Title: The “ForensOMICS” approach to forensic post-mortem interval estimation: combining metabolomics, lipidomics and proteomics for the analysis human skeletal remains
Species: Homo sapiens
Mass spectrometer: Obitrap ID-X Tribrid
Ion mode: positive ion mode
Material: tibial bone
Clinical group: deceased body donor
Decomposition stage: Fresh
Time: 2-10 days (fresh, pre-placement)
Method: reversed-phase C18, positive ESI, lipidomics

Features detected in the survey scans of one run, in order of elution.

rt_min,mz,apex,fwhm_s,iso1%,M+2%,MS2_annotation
9.65,928.758,1.1e7,14,67,-,
9.65,965.820,6.5e6,15,53,-,
9.65,958.804,6.2e6,13,60,-,
9.65,992.846,3.9e6,14,56,19,
9.65,990.832,3.7e6,13,76,-,
9.65,782.686,3.3e6,5,48,-,
9.65,936.746,3.1e6,11,-,-,
9.65,796.665,2.7e6,5,51,-,
9.66,956.790,4.9e6,14,59,-,
9.66,926.798,3.6e6,7,53,15,
9.70,952.815,9.5e6,13,60,19,
9.71,962.833,2.8e6,14,-,-,
9.75,807.689,2.9e6,32,-,-,
9.75,724.623,2.6e6,6,40,-,
9.76,832.701,1.1e7,16,58,-,
9.76,886.748,1.1e7,17,55,-,C55H96O7 [M+NH4]+
9.76,826.711,7.3e6,11,-,-,
9.76,966.793,2.8e6,9,63,-,
9.77,640.587,4.3e6,5,56,11,DG 36:1; C39H74O5 [M+NH4]+
9.77,912.762,3.5e6,15,-,-,
9.82,858.717,7.7e6,13,58,-,
9.82,726.639,3.5e6,6,-,-,
9.83,698.608,5.1e6,6,48,14,C45H80NO4+
9.85,656.582,6.1e6,5,48,10,TG 36:0; C39H74O6 [M+NH4]+
9.85,1010.855,3.3e6,15,-,-,
9.85,817.714,2.6e6,6,68,16,SM 42:0;O2; C47H97N2O6P [M+H]+
9.86,852.727,3.1e7,14,59,-,
9.86,632.632,3.3e6,4,38,12,
9.87,648.628,3.2e7,4,50,11,Cer 42:2;O2; C42H81NO3 [M+H]+
9.87,630.618,8.4e6,4,50,-,C42H80NO2+
9.90,606.617,3.5e6,4,-,-,C40H80NO2+
9.90,884.733,2.8e6,7,68,-,
9.90,913.763,2.5e6,15,-,-,
9.92,810.717,4.1e6,15,50,14,
9.93,622.613,1.7e7,5,48,10,Cer 40:1;O2; C40H79NO3 [M+H]+
9.93,982.826,7.8e6,16,67,29,
9.93,604.602,6.0e6,5,39,-,C40H78NO2+
9.93,1008.842,5.3e6,15,60,-,
9.95,883.698,3.0e6,16,37,-,
9.95,878.743,6.7e7,12,58,-,
